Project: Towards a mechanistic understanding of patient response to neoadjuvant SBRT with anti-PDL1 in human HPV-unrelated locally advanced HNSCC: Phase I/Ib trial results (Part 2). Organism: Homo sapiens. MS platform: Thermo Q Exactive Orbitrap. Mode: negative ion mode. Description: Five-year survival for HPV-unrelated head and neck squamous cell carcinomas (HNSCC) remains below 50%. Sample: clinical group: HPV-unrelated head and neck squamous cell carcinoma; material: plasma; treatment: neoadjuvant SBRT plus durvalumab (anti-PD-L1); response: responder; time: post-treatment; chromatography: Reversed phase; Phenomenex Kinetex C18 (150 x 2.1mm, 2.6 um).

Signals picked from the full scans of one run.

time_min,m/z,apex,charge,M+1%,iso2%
0.60,159.956,1.4e5,-,-,-
0.60,426.962,1.3e5,-,-,-
0.60,653.973,1.3e5,-,-,-
0.60,441.964,1.2e5,-,-,-
0.60,145.966,8.6e4,-,-,-
0.60,649.966,8.6e4,-,-,-
0.60,71.012,7.7e4,-,-,-
0.60,143.950,1.5e5,-,-,-
0.60,103.039,1.2e5,-,-,-
0.61,72.992,1.5e5,-,-,-
0.62,88.986,1.4e5,-,-,-
0.62,136.050,1.4e5,-,-,-
0.63,132.029,1.8e5,-,-,-
0.63,108.019,9.8e4,-,-,-
0.64,107.024,1.5e5,-,-,-
0.64,187.876,1.4e5,-,-,-
0.64,111.019,1.4e5,-,-,-
0.64,84.008,1.3e5,-,-,-
0.64,96.008,9.5e4,-,-,-
0.65,414.804,1.9e5,-,-,-
0.65,161.993,1.7e5,-,-,-
0.65,244.897,1.5e5,-,-,-
0.65,232.896,1.3e5,-,-,-
0.65,244.915,1.5e5,-,-,-
0.65,125.034,1.3e5,-,-,-
0.65,360.930,1.2e5,-,-,-
0.65,116.034,1.2e5,-,-,-
0.66,131.045,1.9e5,-,-,-
0.66,176.009,1.9e5,-,-,-
0.66,162.995,1.6e5,-,-,-
0.66,336.947,1.6e5,-,-,-
0.66,198.975,1.3e5,-,-,-
0.66,174.087,1.3e5,-,-,-
0.66,434.862,1.3e5,-,-,-
0.66,500.853,1.3e5,-,-,-
0.66,325.125,1.1e5,-,-,-
0.66,514.868,1.0e5,-,-,-
0.66,134.035,9.3e4,-,-,-
0.66,131.081,2.0e5,-,-,-
0.66,484.941,1.9e5,-,-,-
0.66,113.980,1.8e5,-,-,-
0.66,538.912,1.8e5,-,-,-
0.66,307.065,1.8e5,-,-,-
0.66,159.029,1.7e5,-,-,-
0.66,376.903,1.6e5,-,-,-
0.66,281.037,1.6e5,-,-,-
0.66,442.977,1.5e5,-,-,-
0.66,172.022,1.5e5,-,-,-
0.66,349.024,1.4e5,-,-,-
0.66,592.884,1.4e5,-,-,-
0.66,253.030,1.3e5,-,-,-
0.66,455.013,1.3e5,-,-,-
0.66,124.014,1.2e5,-,-,-
0.66,253.809,1.2e5,-,-,-
0.66,387.026,1.1e5,-,-,-
0.66,142.011,1.1e5,-,-,-
0.66,283.020,1.1e5,-,-,-
0.66,181.975,1.0e5,-,-,-
0.66,620.915,1.0e5,-,-,-
0.66,362.992,9.6e4,-,-,-
0.66,404.935,9.0e4,-,-,-
0.66,73.028,8.4e4,-,-,-
0.67,576.973,1.8e5,-,-,-
0.67,523.001,1.1e5,-,-,-
0.67,91.029,1.0e5,-,-,-
0.67,590.988,9.2e4,-,-,-
0.67,222.049,8.6e4,-,-,-
0.67,187.999,7.7e4,-,-,-
0.67,512.878,6.6e4,-,-,-
0.67,674.887,6.5e4,-,-,-
0.68,400.865,1.9e5,-,-,-
0.68,320.034,1.8e5,-,-,-
0.68,159.065,1.8e5,-,-,-
0.68,97.039,1.7e5,-,-,-
0.68,181.050,1.6e5,-,-,-
0.68,223.082,1.2e5,-,-,-
0.68,388.021,9.6e4,-,-,-
0.68,137.034,8.8e4,-,-,-
0.68,348.066,6.9e4,-,-,-
0.69,100.021,2.0e5,-,-,-
0.69,590.754,1.9e5,-,-,-
0.69,99.007,1.9e5,-,-,-
0.69,183.026,1.9e5,-,-,-
0.69,232.059,1.8e5,-,-,-
0.69,383.156,1.8e5,-,-,-
0.69,246.075,1.8e5,-,-,-
0.69,266.062,1.8e5,-,-,-
0.69,920.710,1.7e5,-,-,-
0.69,974.681,1.6e5,-,-,-
0.69,144.011,1.6e5,-,-,-
0.69,760.690,1.6e5,-,-,-
0.69,786.694,1.5e5,-,-,-
0.69,481.886,1.5e5,-,-,-
0.69,407.055,1.5e5,-,-,-
0.69,334.049,1.4e5,-,-,-
0.69,208.907,1.4e5,-,-,-
0.69,173.081,1.3e5,-,-,-
0.69,252.046,1.3e5,-,-,-
0.69,884.712,1.3e5,-,-,-
0.69,137.023,1.3e5,-,-,-
0.69,776.769,1.2e5,-,-,-
0.69,219.033,1.2e5,-,-,-
0.69,205.035,1.2e5,-,-,-
0.69,81.033,1.2e5,-,-,-
0.69,216.031,1.2e5,-,-,-
0.69,187.097,1.2e5,-,-,-
0.69,828.678,1.1e5,-,-,-
0.69,353.083,1.1e5,-,-,-
0.69,718.706,1.1e5,-,-,-
0.69,402.037,1.0e5,-,-,-
0.69,475.042,8.3e4,-,-,-
0.69,866.738,8.2e4,-,-,-
0.69,146.081,7.8e4,-,-,-
0.69,854.679,6.9e4,-,-,-
0.69,896.665,6.8e4,-,-,-
0.69,155.001,5.9e4,-,-,-
0.69,489.058,5.3e4,-,-,-
0.69,470.024,4.4e4,-,-,-
0.69,922.669,4.1e4,-,-,-
0.69,100.932,8.2e4,-,-,-
0.69,421.070,8.2e4,-,-,-
0.69,142.974,7.1e4,-,-,-
0.69,130.943,5.7e4,-,-,-
0.69,285.083,4.9e4,-,-,-
0.70,427.986,5.2e4,-,-,-
0.70,630.945,1.9e5,-,-,-
0.70,632.903,6.6e4,-,-,-
0.70,360.953,6.6e4,-,-,-
0.70,606.900,6.1e4,-,-,-
0.70,578.931,5.8e4,-,-,-
0.70,428.940,5.8e4,-,-,-
0.70,495.973,5.3e4,-,-,-
0.70,712.948,4.8e4,-,-,-
0.70,658.976,4.8e4,-,-,-
0.70,510.943,4.5e4,-,-,-
0.70,552.928,4.1e4,-,-,-
0.70,442.956,3.7e4,-,-,-
0.70,742.875,3.5e4,-,-,-
0.70,726.963,3.4e4,-,-,-
0.70,672.991,3.3e4,-,-,-
0.70,524.959,2.6e4,-,-,-
0.70,346.984,2.1e4,-,-,-
0.71,698.932,9.7e4,-,-,-
0.71,766.919,4.6e4,-,-,-
0.71,780.935,3.1e4,-,-,-
0.71,688.904,2.7e4,-,-,-
0.72,271.070,6.1e4,-,-,-
0.72,754.863,4.8e4,-,-,-
0.72,386.941,4.7e4,-,-,-
0.72,196.946,3.4e4,-,-,-
0.72,264.980,3.2e4,-,-,-
0.72,432.865,3.1e4,-,-,-
0.72,778.882,2.5e4,-,-,-
0.72,364.877,2.4e4,-,-,-
0.72,733.872,2.2e4,-,-,-
0.72,662.868,2.1e4,-,-,-
0.72,864.831,1.9e4,-,-,-
0.72,404.896,1.7e4,-,-,-
0.73,684.917,1.7e5,1,18,-
0.73,738.888,1.5e5,1,19,-
0.73,752.904,9.3e4,-,-,-
0.73,496.928,8.0e4,-,-,-
0.73,564.915,7.1e4,-,-,-
0.73,660.872,6.6e4,-,-,-
0.73,820.891,5.3e4,-,-,-
0.73,574.921,4.5e4,-,-,-
0.73,860.847,2.6e4,-,-,-
0.73,496.949,2.2e4,-,-,-
0.73,716.840,2.2e4,-,-,-
0.73,714.905,2.0e4,-,-,-
0.73,540.910,2.0e4,-,-,-
0.73,592.947,1.7e4,-,-,-
0.73,482.912,1.4e5,-,-,-
0.73,550.900,1.2e5,-,-,-
0.73,618.887,1.0e5,-,-,-
0.73,686.875,6.4e4,-,-,-
0.73,728.860,6.2e4,-,-,-
0.73,700.891,4.1e4,-,-,-
0.73,594.843,3.9e4,-,-,-
0.73,874.864,3.6e4,-,-,-
0.73,390.881,3.5e4,-,-,-
0.73,594.882,3.4e4,-,-,-
0.73,796.848,3.1e4,-,-,-
0.73,731.880,2.9e4,-,-,-
0.73,888.879,2.7e4,-,-,-
0.73,349.060,2.6e4,-,-,-
0.73,942.848,2.5e4,-,-,-
0.73,744.832,2.4e4,-,-,-
0.73,768.878,2.3e4,-,-,-
0.73,730.817,2.3e4,-,-,-
0.73,500.853,2.2e4,-,-,-
0.73,730.855,2.1e4,-,-,-
0.73,890.835,1.5e4,-,-,-
0.73,502.850,1.4e4,-,-,-
0.74,468.896,1.9e5,-,-,-
0.74,400.909,1.9e5,-,-,-
0.74,128.958,1.8e5,-,-,-
0.74,724.873,1.5e5,1,17,13
0.74,536.884,1.5e5,-,-,-
0.74,264.934,1.4e5,-,-,-
0.74,578.869,1.3e5,-,-,-
0.74,145.097,1.2e5,-,-,-
0.74,346.937,1.1e5,-,-,-
0.74,414.925,1.0e5,-,-,-
0.74,91.029,1.0e5,-,-,-
0.74,646.857,7.7e4,-,-,-
0.74,806.876,7.6e4,-,-,-
0.74,278.950,6.6e4,-,-,-
0.74,672.859,6.1e4,-,-,-
0.74,792.859,5.3e4,-,-,-
0.74,714.844,5.2e4,-,-,-
0.74,740.846,4.6e4,-,-,-
0.74,580.866,4.2e4,-,-,-
0.74,642.908,4.2e4,-,-,-
0.74,182.976,4.0e4,-,-,-
0.74,710.896,3.3e4,-,-,-
0.74,526.856,3.2e4,-,-,-
0.74,392.934,3.0e4,-,-,-
0.74,608.858,3.0e4,-,-,-
0.74,648.853,2.9e4,-,-,-
0.74,782.831,2.6e4,-,-,-
0.74,808.832,2.6e4,-,-,-
0.74,662.830,2.4e4,-,-,-
0.74,112.950,2.4e4,-,-,-
0.74,362.941,2.3e4,-,-,-
0.74,376.957,2.3e4,-,-,-
0.74,724.910,2.0e4,-,-,-
0.74,68.994,1.9e4,-,-,-
0.74,281.073,1.9e4,-,-,-
0.74,239.935,1.8e4,-,-,-
0.74,511.884,1.8e4,-,-,-
0.74,836.865,1.8e4,-,-,-
0.74,254.906,1.8e4,-,-,-
0.74,335.045,1.7e4,-,-,-
0.75,604.872,1.2e5,-,-,-
0.75,822.849,3.5e4,-,-,-
0.75,470.895,1.8e4,-,-,-
0.75,426.923,1.7e4,-,-,-
0.75,417.048,1.7e4,-,-,-
0.75,187.006,4.2e4,-,-,-
0.75,240.981,2.4e4,-,-,-
0.75,844.854,2.2e4,-,-,-
0.75,230.900,1.7e4,-,-,-
0.76,378.918,3.5e4,-,-,-
0.76,256.959,3.3e4,-,-,-
0.76,226.965,3.2e4,-,-,-
0.76,778.823,2.7e4,-,-,-
0.76,294.953,2.6e4,-,-,-
0.76,324.947,2.6e4,-,-,-
0.76,752.819,2.4e4,-,-,-
0.77,438.945,1.8e5,-,-,-
0.77,626.875,1.6e5,1,11,-
0.77,694.862,1.1e5,-,-,-
0.77,572.903,8.4e4,-,-,-
0.77,506.933,8.1e4,-,-,-
0.77,762.849,8.0e4,-,-,-
0.77,372.914,7.1e4,-,-,-
0.77,242.943,6.7e4,-,-,-
0.77,548.858,6.6e4,-,-,-
0.77,640.890,6.3e4,-,-,-
0.77,213.085,6.1e4,-,-,-
0.77,322.914,6.0e4,-,-,-
0.77,574.861,6.0e4,-,-,-
0.77,708.878,5.4e4,-,-,-
0.77,199.069,5.3e4,-,-,-
0.77,642.848,5.0e4,-,-,-
0.77,616.846,4.5e4,-,-,-
0.77,776.865,4.4e4,-,-,-
0.77,710.836,4.2e4,-,-,-
0.77,684.834,4.2e4,-,-,-
0.77,830.836,3.8e4,-,-,-
0.77,386.930,3.7e4,-,-,-
0.77,310.931,3.2e4,-,-,-
0.77,390.902,2.9e4,-,-,-
0.77,528.913,2.2e4,-,-,-
0.77,274.972,2.1e4,-,-,-
0.77,496.904,2.0e4,-,-,-
0.77,364.940,1.5e4,-,-,-
0.77,492.916,8.8e4,-,-,-
0.77,346.912,8.0e4,-,-,-
0.77,504.915,7.9e4,-,-,-
0.77,598.880,7.3e4,-,-,-
0.77,480.871,7.0e4,-,-,-
0.77,436.928,6.8e4,-,-,-
0.77,506.873,6.7e4,-,-,-
0.77,414.899,5.3e4,-,-,-
0.77,666.867,5.1e4,-,-,-
0.77,440.902,4.2e4,-,-,-
0.77,384.972,4.1e4,-,-,-
0.77,232.944,3.6e4,-,-,-
0.77,316.985,3.6e4,-,-,-
0.77,428.916,3.5e4,-,-,-
0.77,664.852,3.0e4,-,-,-
0.77,416.896,2.9e4,-,-,-
0.77,348.908,2.8e4,-,-,-
0.77,482.886,2.6e4,-,-,-
0.77,460.926,2.6e4,-,-,-
0.77,482.867,2.5e4,-,-,-
0.77,454.918,2.1e4,-,-,-
0.77,382.956,1.6e4,-,-,-
0.77,450.944,1.5e4,-,-,-
0.78,278.924,1.4e5,-,-,-
0.78,407.055,9.2e4,-,-,-
0.78,530.892,8.5e4,-,-,-
0.78,304.927,7.0e4,-,-,-
0.78,412.883,6.9e4,-,-,-
0.78,210.936,5.9e4,-,-,-
0.78,475.042,5.5e4,-,-,-
0.78,438.886,5.2e4,-,-,-
0.78,360.929,4.8e4,-,-,-
0.78,280.921,4.7e4,-,-,-
0.78,596.863,4.3e4,-,-,-
0.78,370.899,4.3e4,-,-,-
0.78,544.908,4.1e4,-,-,-
0.78,173.081,3.9e4,-,-,-
0.78,296.963,3.6e4,-,-,-
0.78,142.995,3.1e4,-,-,-
0.78,612.896,3.1e4,-,-,-
0.78,236.939,3.0e4,-,-,-
0.78,185.081,3.0e4,-,-,-
0.78,520.864,2.8e4,-,-,-
0.78,328.945,2.7e4,-,-,-
0.78,87.044,2.4e4,-,-,-
0.78,150.066,2.2e4,-,-,-
0.78,414.880,2.2e4,-,-,-
0.78,212.933,2.2e4,-,-,-
0.78,147.030,1.9e4,-,-,-
0.78,484.883,1.8e4,-,-,-
0.78,382.914,1.8e4,-,-,-
0.78,494.886,1.6e4,-,-,-
0.79,394.917,1.5e5,-,-,-
0.79,462.905,1.2e5,-,-,-
0.79,368.940,9.2e4,-,-,-
0.79,361.049,8.7e4,-,-,-
0.79,344.896,8.6e4,-,-,-
0.79,302.911,6.1e4,-,-,-
0.79,528.876,5.9e4,-,-,-
0.79,285.096,5.8e4,-,-,-
0.79,209.079,5.1e4,-,-,-
0.79,429.036,5.0e4,-,-,-
0.79,384.889,4.7e4,-,-,-
0.79,476.921,4.7e4,-,-,-
0.79,342.904,3.8e4,-,-,-
0.79,278.906,3.3e4,-,-,-
0.79,346.893,3.3e4,-,-,-
0.79,197.081,3.3e4,-,-,-
0.79,452.877,3.3e4,-,-,-
0.79,410.951,3.2e4,-,-,-
0.79,260.958,3.2e4,-,-,-
0.79,293.942,3.1e4,-,-,-
0.79,410.891,2.5e4,-,-,-
0.79,568.869,2.4e4,-,-,-
0.79,439.083,2.4e4,-,-,-
0.79,478.879,2.3e4,-,-,-
0.79,282.936,2.1e4,-,-,-
0.79,129.975,2.0e4,-,-,-
0.79,318.944,1.9e4,-,-,-
0.79,542.892,1.9e4,-,-,-
0.79,268.895,1.4e4,-,-,-
0.79,276.908,1.3e5,-,-,-
0.79,235.020,1.0e5,-,-,-
0.79,300.953,9.5e4,-,-,-
0.79,234.924,8.8e4,-,-,-
0.79,293.062,8.8e4,-,-,-
0.79,128.979,8.8e4,-,-,-
0.79,392.902,8.7e4,-,-,-
0.79,261.051,8.2e4,-,-,-
0.79,94.924,8.0e4,-,-,-
0.79,460.889,6.8e4,-,-,-
0.79,225.074,6.7e4,-,-,-
0.79,316.901,5.5e4,-,-,-
0.79,408.934,5.1e4,-,-,-
0.79,81.033,3.8e4,-,-,-
0.79,333.054,3.5e4,-,-,-
0.79,500.881,3.2e4,-,-,-
0.79,263.048,2.6e4,-,-,-
0.79,331.039,2.6e4,-,-,-
0.79,315.044,2.2e4,-,-,-
0.79,450.860,2.2e4,-,-,-
0.79,498.866,2.2e4,-,-,-
0.79,298.935,2.0e4,-,-,-
0.79,224.894,2.0e4,-,-,-
0.79,272.997,1.9e4,-,-,-
0.79,122.032,1.8e4,-,-,-
0.79,386.885,1.7e4,-,-,-
0.79,159.065,1.6e4,-,-,-
0.80,208.921,1.9e5,-,-,-
0.80,324.914,1.5e5,-,-,-
0.80,92.927,1.3e5,-,-,-
0.80,162.967,6.6e4,-,-,-
0.80,364.907,6.4e4,-,-,-
0.80,342.963,4.5e4,-,-,-
0.80,274.916,4.3e4,-,-,-
0.80,432.894,4.0e4,-,-,-
0.80,171.946,2.7e4,-,-,-
0.80,88.976,2.6e4,-,-,-
0.80,340.888,2.6e4,-,-,-
0.80,406.917,2.4e4,-,-,-
0.80,168.951,2.0e4,-,-,-
0.80,197.003,2.0e4,-,-,-
